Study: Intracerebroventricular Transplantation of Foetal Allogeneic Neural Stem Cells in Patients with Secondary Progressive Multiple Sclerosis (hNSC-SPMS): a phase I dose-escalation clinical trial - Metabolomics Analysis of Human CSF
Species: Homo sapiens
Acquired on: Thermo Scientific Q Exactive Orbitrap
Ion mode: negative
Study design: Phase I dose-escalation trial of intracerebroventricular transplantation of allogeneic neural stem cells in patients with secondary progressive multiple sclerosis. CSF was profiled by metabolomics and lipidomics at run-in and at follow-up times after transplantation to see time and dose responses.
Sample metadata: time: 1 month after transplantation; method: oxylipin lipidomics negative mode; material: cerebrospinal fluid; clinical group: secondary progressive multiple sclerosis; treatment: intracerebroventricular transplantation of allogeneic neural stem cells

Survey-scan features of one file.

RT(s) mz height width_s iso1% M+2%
24 131.035 1.8e5 22 - -
24 133.051 1.3e5 15 - -
24 137.035 1.3e5 12 - -
24 152.046 1.1e5 11 - -
24 140.046 1.1e5 12 - -
24 161.046 7.9e4 9 - -
24 193.073 6.5e4 10 - -
24 179.057 6.4e4 9 - -
24 214.073 5.2e4 8 - -
24 120.019 5.1e4 11 - -
24 203.057 4.3e4 6 - -
24 167.046 3.4e4 11 - -
24 246.100 3.1e4 12 - -
24 162.030 3.0e4 7 - -
24 117.045 2.8e4 27 - -
24 162.078 2.6e4 8 - -
24 195.088 2.6e4 21 - -
24 218.068 2.5e4 5 - -
24 180.041 2.5e4 4 - -
24 255.100 2.4e4 4 - -
24 189.041 2.1e4 2 - -
24 225.089 2.0e4 7 - -
24 122.035 3.2e5 11 - -
24 134.035 3.1e5 13 7 -
24 163.062 2.6e5 11 - -
24 145.051 1.9e5 11 - -
24 175.062 1.6e5 10 - -
24 107.035 1.5e5 16 - -
24 147.067 1.4e5 20 - -
24 157.051 1.3e5 12 - -
24 189.078 1.2e5 15 - -
24 187.062 1.2e5 8 - -
24 149.046 1.1e5 12 - -
24 119.024 1.1e5 11 - -
24 107.043 9.7e4 14 - -
24 146.035 9.3e4 10 - -
24 146.922 8.3e4 3 - -
24 202.073 8.3e4 8 - -
24 173.046 7.2e4 9 - -
24 205.073 7.0e4 8 - -
24 150.030 6.5e4 9 - -
24 186.078 6.4e4 12 - -
24 126.030 6.2e4 13 - -
24 191.057 6.1e4 9 - -
24 138.030 5.9e4 10 - -
24 190.062 5.4e4 9 - -
24 190.073 5.2e4 11 - -
24 156.056 5.1e4 18 - -
24 172.051 4.7e4 9 - -
24 158.035 4.4e4 10 - -
24 137.046 4.3e4 8 - -
24 135.019 3.7e4 8 - -
24 231.089 3.7e4 17 - -
24 182.057 3.7e4 10 - -
24 194.057 3.4e4 7 - -
24 196.072 3.4e4 12 - -
24 129.029 3.2e4 11 - -
24 220.084 3.2e4 7 - -
24 237.099 3.2e4 24 - -
24 181.072 2.9e4 11 - -
24 200.094 2.9e4 14 - -
24 244.084 2.8e4 5 - -
24 174.077 2.7e4 27 - -
24 135.030 2.6e4 5 - -
24 126.019 2.6e4 6 - -
24 185.046 2.6e4 6 - -
24 159.030 2.5e4 6 - -
24 115.029 2.4e4 12 - -
24 243.100 2.2e4 5 - -
24 119.034 2.0e5 8 - -
24 121.051 1.7e5 21 - -
24 171.067 1.3e5 14 - -
24 160.051 1.2e5 11 - -
24 216.089 6.3e4 11 - -
24 149.035 5.4e4 8 - -
24 219.089 5.3e4 15 - -
24 134.894 4.7e4 18 - -
24 163.051 4.1e4 9 - -
24 199.062 4.1e4 9 - -
24 188.057 3.6e4 9 - -
24 169.051 3.2e4 11 - -
24 131.043 3.0e4 11 - -
24 184.062 3.0e4 10 - -
24 153.030 2.9e4 8 - -
24 212.094 2.5e4 11 - -
24 230.068 2.4e4 3 - -
24 235.084 2.3e4 5 - -
24 234.100 2.2e4 9 - -
24 223.084 2.2e4 6 - -
24 660.001 2.2e4 8 - -
24 161.972 2.1e4 3 - -
24 199.072 2.1e4 4 - -
24 240.089 2.1e4 4 - -
24 187.072 2.1e4 2 - -
24 197.082 2.1e4 2 - -
25 116.034 3.7e4 21 - -
25 108.055 2.6e4 28 - -
25 213.088 2.4e4 11 - -
25 272.116 2.4e4 7 - -
25 204.993 2.3e4 6 - -
25 176.057 2.1e4 5 - -
25 147.030 2.7e4 9 - -
25 129.045 2.7e4 26 - -
25 122.893 2.2e4 7 - -
26 257.176 2.4e4 14 - -
26 146.922 9.1e4 2 - -
26 244.120 2.9e4 21 - -
26 447.064 2.5e4 9 - -
26 246.942 2.3e4 9 - -
26 156.998 2.2e4 3 - -
27 140.034 2.1e4 15 - -
27 140.058 2.3e4 6 - -
27 256.121 2.5e4 16 - -
27 170.082 2.4e4 5 - -
27 246.125 2.2e4 4 - -
27 201.088 2.1e4 14 - -
27 286.131 2.1e4 4 - -
28 112.050 3.0e4 30 - -
28 166.910 2.8e4 8 - -
28 241.883 2.4e4 3 - -
28 238.120 2.4e4 3 - -
29 274.132 2.4e4 14 - -
29 595.122 2.2e4 3 - -
29 256.130 2.2e4 5 - -
29 174.863 2.0e4 3 - -
29 232.120 2.9e4 30 - -
29 140.082 2.8e4 7 - -
29 285.927 2.6e4 7 - -
29 180.114 2.1e4 4 - -
29 339.920 2.3e4 7 - -
29 333.964 2.2e4 7 - -
29 175.087 2.1e4 4 - -
30 231.125 3.1e4 8 - -
30 211.109 2.8e4 6 - -
30 248.141 2.6e4 5 - -
30 136.894 2.5e4 7 - -
30 132.044 2.3e4 7 - -
30 166.087 2.3e4 4 - -
30 275.152 2.2e4 2 - -
30 207.949 2.1e4 4 - -
30 261.851 2.4e4 2 - -
30 283.930 2.3e4 4 - -
30 156.077 2.2e4 4 - -
31 199.108 2.2e4 5 - -
31 223.109 2.4e4 5 - -
31 210.124 2.9e4 11 - -
32 146.970 6.2e4 4 - -
32 207.114 3.1e4 9 - -
32 160.841 2.6e4 6 - -
32 122.951 4.9e4 4 - -
32 197.005 4.2e4 3 - -
32 212.005 3.1e4 3 - -
32 129.003 2.1e5 4 - -
32 290.934 1.7e5 3 - -
32 302.930 8.3e4 3 - -
32 200.989 6.7e4 4 - -
32 470.905 6.1e4 3 - -
32 308.906 5.9e4 3 - -
32 247.911 5.2e4 4 - -
32 305.927 5.0e4 3 - -
32 280.913 4.7e4 3 - -
32 405.865 4.3e4 2 - -
32 185.030 4.1e4 3 - -
32 300.973 4.0e4 2 - -
32 434.868 3.7e4 2 - -
32 168.999 3.5e4 3 - -
32 289.923 3.4e4 2 - -
32 290.941 3.3e4 2 - -
32 332.963 3.3e4 1 - -
32 597.011 3.0e4 2 - -
33 203.004 2.6e5 4 - -
33 164.934 2.0e5 4 - -
33 418.890 1.5e5 3 34 59
33 136.939 1.4e5 4 - -
33 255.980 1.4e5 3 - -
33 208.961 1.1e5 4 - -
33 126.988 9.8e4 4 - -
33 529.091 9.4e4 3 43 -
33 294.947 9.0e4 3 - -
33 324.939 8.4e4 3 - -
33 316.985 8.3e4 3 - -
33 390.917 8.3e4 2 - -
33 314.970 7.9e4 3 - -
33 286.958 7.9e4 3 - -
33 606.039 7.5e4 5 - -
33 263.918 7.4e4 3 - -
33 142.983 6.3e4 3 - -
33 298.884 6.3e4 3 - -
33 278.908 5.8e4 3 - -
33 243.036 5.4e4 3 - -
33 401.951 4.7e4 2 - -
33 266.925 4.6e4 2 - -
33 598.008 4.5e4 4 - -
33 247.031 4.2e4 3 - -
33 315.006 4.2e4 2 - -
33 205.002 4.1e4 4 - -
33 643.072 4.0e4 2 - -
33 416.910 4.0e4 2 - -
33 236.140 3.9e4 9 - -
33 248.919 3.8e4 2 - -
